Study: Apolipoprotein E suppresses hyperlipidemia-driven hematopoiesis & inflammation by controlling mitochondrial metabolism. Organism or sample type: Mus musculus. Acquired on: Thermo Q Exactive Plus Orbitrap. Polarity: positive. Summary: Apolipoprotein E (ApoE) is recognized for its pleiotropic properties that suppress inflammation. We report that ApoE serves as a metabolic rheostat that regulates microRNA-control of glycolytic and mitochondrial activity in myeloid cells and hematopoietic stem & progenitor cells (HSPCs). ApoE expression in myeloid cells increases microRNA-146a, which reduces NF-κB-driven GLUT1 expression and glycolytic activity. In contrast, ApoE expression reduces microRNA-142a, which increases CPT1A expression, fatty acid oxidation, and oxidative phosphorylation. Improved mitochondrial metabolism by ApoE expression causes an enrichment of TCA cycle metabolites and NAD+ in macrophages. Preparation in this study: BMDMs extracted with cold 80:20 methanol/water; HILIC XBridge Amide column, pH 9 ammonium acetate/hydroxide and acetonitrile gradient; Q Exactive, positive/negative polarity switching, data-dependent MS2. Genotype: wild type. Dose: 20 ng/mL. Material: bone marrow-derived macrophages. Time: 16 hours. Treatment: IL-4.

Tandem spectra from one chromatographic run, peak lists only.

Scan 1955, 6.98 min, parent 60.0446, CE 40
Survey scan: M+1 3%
data <- data.frame(mz = c(59.3630),
  intensity = c(999))

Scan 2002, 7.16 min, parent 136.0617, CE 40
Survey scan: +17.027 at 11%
data <- data.frame(mz = c(136.0619, 83.1106),
  intensity = c(999, 22))

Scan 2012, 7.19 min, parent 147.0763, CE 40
data <- data.frame(mz = c(123.9645, 105.9535, 64.9275),
  intensity = c(999, 39, 256))

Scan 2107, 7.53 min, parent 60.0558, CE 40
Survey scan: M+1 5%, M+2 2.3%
data <- data.frame(mz = c(60.0811, 60.0559),
  intensity = c(253, 999))

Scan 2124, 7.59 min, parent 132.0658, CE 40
data <- data.frame(mz = c(86.0965),
  intensity = c(999))

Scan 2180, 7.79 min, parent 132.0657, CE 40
data <- data.frame(mz = c(86.0965, 69.0700),
  intensity = c(999, 99))

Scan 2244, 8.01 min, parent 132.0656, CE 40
data <- data.frame(mz = c(86.0965, 69.0700),
  intensity = c(999, 81))

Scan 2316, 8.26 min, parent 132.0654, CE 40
data <- data.frame(mz = c(86.0965, 69.0700),
  intensity = c(999, 75))

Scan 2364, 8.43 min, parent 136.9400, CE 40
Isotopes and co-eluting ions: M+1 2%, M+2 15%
data <- data.frame(mz = c(98.5207, 71.7309, 69.1296, 64.5860, 60.3308, 50.2808, 50.1224),
  intensity = c(999, 725, 759, 840, 817, 614, 752))

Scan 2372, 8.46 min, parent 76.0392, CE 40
data <- data.frame(mz = c(58.0654),
  intensity = c(999))

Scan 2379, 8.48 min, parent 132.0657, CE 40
data <- data.frame(mz = c(86.0965, 69.0700),
  intensity = c(999, 64))

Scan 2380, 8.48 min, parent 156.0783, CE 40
data <- data.frame(mz = c(138.1464, 130.0631, 114.8932, 112.0521, 110.0963, 96.9687, 74.0964, 58.0653),
  intensity = c(28, 330, 999, 145, 28, 52, 303, 32))

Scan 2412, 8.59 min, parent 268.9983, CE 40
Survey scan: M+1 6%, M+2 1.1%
data <- data.frame(mz = c(104.9924),
  intensity = c(999))

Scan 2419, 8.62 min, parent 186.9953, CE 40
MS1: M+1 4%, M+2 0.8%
data <- data.frame(mz = c(108.3401, 104.9924, 73.8097, 69.9899, 57.3787, 56.4966, 51.0040),
  intensity = c(32, 999, 35, 34, 28, 26, 26))

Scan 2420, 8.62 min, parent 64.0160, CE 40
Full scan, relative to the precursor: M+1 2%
data <- data.frame(mz = c(62.2457, 61.8798, 61.7299, 60.9366, 60.7987, 60.6567, 60.0547, 58.9299, 58.8626, 57.1884, 57.1316, 57.0693, 55.9739, 55.7191, 53.8024, 53.6113, 52.8772, 52.8455, 52.8320),
  intensity = c(887, 803, 999, 723, 825, 866, 695, 681, 886, 765, 783, 799, 871, 785, 928, 879, 829, 743, 781))

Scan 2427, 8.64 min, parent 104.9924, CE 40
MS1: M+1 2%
data <- data.frame(mz = c(88.5986, 77.5095, 64.0160),
  intensity = c(477, 379, 999))

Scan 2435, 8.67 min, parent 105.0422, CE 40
data <- data.frame(mz = c(85.8172, 77.8992, 64.0159, 62.8306, 55.5935),
  intensity = c(474, 502, 999, 406, 419))

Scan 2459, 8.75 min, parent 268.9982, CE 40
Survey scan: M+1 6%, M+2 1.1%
data <- data.frame(mz = c(105.9957, 104.9924),
  intensity = c(427, 999))

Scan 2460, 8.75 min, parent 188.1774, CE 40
data <- data.frame(mz = c(170.8930, 151.0288, 105.9957, 104.9923),
  intensity = c(64, 73, 973, 999))

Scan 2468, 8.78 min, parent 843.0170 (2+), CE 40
data <- data.frame(mz = c(268.9988, 186.9955),
  intensity = c(529, 999))

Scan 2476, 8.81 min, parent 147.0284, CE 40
data <- data.frame(mz = c(123.9646, 105.9958, 104.9924, 100.0239, 64.9274),
  intensity = c(999, 942, 905, 81, 264))

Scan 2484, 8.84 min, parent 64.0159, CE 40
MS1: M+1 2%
data <- data.frame(mz = c(60.4210, 59.6708),
  intensity = c(893, 999))

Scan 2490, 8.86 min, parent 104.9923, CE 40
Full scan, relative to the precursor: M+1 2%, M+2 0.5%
data <- data.frame(mz = c(82.9137, 64.0160),
  intensity = c(823, 999))

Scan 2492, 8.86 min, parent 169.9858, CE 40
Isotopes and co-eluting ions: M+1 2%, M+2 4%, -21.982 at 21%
data <- data.frame(mz = c(169.9858, 75.1603),
  intensity = c(999, 170))

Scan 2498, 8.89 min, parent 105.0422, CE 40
data <- data.frame(mz = c(79.3388, 74.9455, 72.7058, 72.3427, 64.0162),
  intensity = c(636, 612, 583, 589, 999))

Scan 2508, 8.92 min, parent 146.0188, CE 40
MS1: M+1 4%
data <- data.frame(mz = c(143.8159, 104.9923, 78.6413, 63.3330),
  intensity = c(80, 999, 73, 69))

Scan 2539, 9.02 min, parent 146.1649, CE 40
data <- data.frame(mz = c(131.1917, 104.9924, 93.7646, 55.5454, 55.5037, 51.6524),
  intensity = c(52, 999, 53, 44, 45, 42))

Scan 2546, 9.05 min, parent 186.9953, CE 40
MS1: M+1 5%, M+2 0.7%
data <- data.frame(mz = c(154.0782, 110.0636, 104.9924, 74.5171, 64.6298),
  intensity = c(35, 48, 999, 34, 31))

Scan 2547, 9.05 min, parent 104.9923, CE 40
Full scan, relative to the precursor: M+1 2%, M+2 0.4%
data <- data.frame(mz = c(94.2839, 83.0615, 82.4598, 64.0159),
  intensity = c(490, 532, 447, 999))

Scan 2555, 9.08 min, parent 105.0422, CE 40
data <- data.frame(mz = c(98.6503, 85.6421, 85.3649, 64.0160, 56.4476, 54.4012, 53.8402),
  intensity = c(687, 664, 909, 999, 605, 609, 605))

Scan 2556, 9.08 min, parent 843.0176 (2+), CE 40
data <- data.frame(mz = c(268.9988, 186.9954),
  intensity = c(538, 999))

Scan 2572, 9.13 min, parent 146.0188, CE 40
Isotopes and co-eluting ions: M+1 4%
data <- data.frame(mz = c(104.9924, 52.0066, 51.7635, 51.0107),
  intensity = c(999, 61, 53, 50))

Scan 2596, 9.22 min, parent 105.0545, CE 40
data <- data.frame(mz = c(85.9427, 82.4016, 71.4816, 67.8516, 66.1138, 64.0158),
  intensity = c(896, 649, 782, 738, 805, 999))

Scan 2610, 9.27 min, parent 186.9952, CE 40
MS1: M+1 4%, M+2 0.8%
data <- data.frame(mz = c(147.6818, 104.9923, 84.8071, 81.1332, 80.1986, 69.9365, 63.7673, 56.8649, 56.2201, 56.2148, 51.7914),
  intensity = c(41, 999, 47, 39, 40, 39, 36, 37, 41, 45, 36))

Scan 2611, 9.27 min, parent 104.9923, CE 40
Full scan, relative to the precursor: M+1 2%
data <- data.frame(mz = c(95.5196),
  intensity = c(999))

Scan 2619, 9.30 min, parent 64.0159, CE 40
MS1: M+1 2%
data <- data.frame(mz = c(59.3943, 56.6363),
  intensity = c(921, 999))

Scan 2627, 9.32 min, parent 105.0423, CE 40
data <- data.frame(mz = c(95.4102, 80.3157, 79.6962, 76.1195, 69.9776, 64.7207, 64.0159, 62.7683, 56.5361),
  intensity = c(845, 779, 605, 587, 672, 718, 999, 671, 673))

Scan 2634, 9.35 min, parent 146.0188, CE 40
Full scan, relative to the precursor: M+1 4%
data <- data.frame(mz = c(135.8857, 117.1273, 104.9925, 53.9491),
  intensity = c(96, 85, 999, 81))

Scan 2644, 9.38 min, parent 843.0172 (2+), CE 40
data <- data.frame(mz = c(268.9989, 186.9955),
  intensity = c(539, 999))

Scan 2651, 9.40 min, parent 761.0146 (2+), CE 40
data <- data.frame(mz = c(268.9987, 186.9954, 104.9923),
  intensity = c(317, 999, 568))

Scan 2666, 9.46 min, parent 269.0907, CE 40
data <- data.frame(mz = c(104.9923),
  intensity = c(999))

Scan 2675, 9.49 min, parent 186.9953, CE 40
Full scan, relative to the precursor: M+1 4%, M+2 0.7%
data <- data.frame(mz = c(169.8510, 147.2980, 104.9924, 104.2612, 94.7575, 62.5155, 62.2400, 59.0893, 53.6737, 50.7501),
  intensity = c(44, 53, 999, 40, 43, 39, 42, 31, 34, 40))

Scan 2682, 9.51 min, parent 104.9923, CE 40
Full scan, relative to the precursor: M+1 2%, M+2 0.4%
data <- data.frame(mz = c(98.2624, 94.9622, 87.2702, 72.4128, 64.0157, 51.9235),
  intensity = c(795, 821, 999, 734, 929, 634))

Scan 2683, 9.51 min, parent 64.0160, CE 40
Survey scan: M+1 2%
data <- data.frame(mz = c(52.2153),
  intensity = c(999))

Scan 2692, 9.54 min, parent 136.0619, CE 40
data <- data.frame(mz = c(136.0620, 125.4436, 120.7954, 117.2144, 106.4518, 95.1328, 80.4103),
  intensity = c(999, 63, 64, 59, 64, 72, 69))

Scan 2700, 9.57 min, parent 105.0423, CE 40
data <- data.frame(mz = c(96.4119, 72.6137, 72.5694, 72.0808, 66.6310, 64.0161, 53.8076, 53.1705),
  intensity = c(480, 481, 484, 582, 506, 999, 431, 497))

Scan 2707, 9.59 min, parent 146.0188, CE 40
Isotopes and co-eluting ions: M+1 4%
data <- data.frame(mz = c(104.9924, 96.2919, 87.3148, 84.2659, 83.4857, 78.1202, 70.5067, 67.8061, 59.4415, 52.5546, 50.7404, 50.1395),
  intensity = c(999, 69, 79, 62, 73, 73, 64, 80, 64, 67, 63, 61))

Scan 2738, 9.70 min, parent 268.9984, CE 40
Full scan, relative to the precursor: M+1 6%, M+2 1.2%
data <- data.frame(mz = c(104.9924),
  intensity = c(999))

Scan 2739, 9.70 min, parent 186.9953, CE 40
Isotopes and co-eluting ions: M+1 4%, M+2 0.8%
data <- data.frame(mz = c(132.9000, 104.9924, 86.6994, 85.1856, 68.5915, 54.4923),
  intensity = c(39, 999, 36, 47, 36, 39))

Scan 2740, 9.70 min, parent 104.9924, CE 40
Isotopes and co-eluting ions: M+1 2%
data <- data.frame(mz = c(102.6734, 100.4272, 99.6802, 94.7279, 71.9271, 71.7856, 71.4112, 66.9014, 65.7682, 65.3202, 64.0159, 59.4267, 56.6517),
  intensity = c(927, 878, 863, 929, 999, 832, 982, 929, 837, 861, 998, 833, 872))

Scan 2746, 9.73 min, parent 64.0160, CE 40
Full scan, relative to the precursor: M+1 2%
data <- data.frame(mz = c(60.5340, 59.6328),
  intensity = c(982, 999))
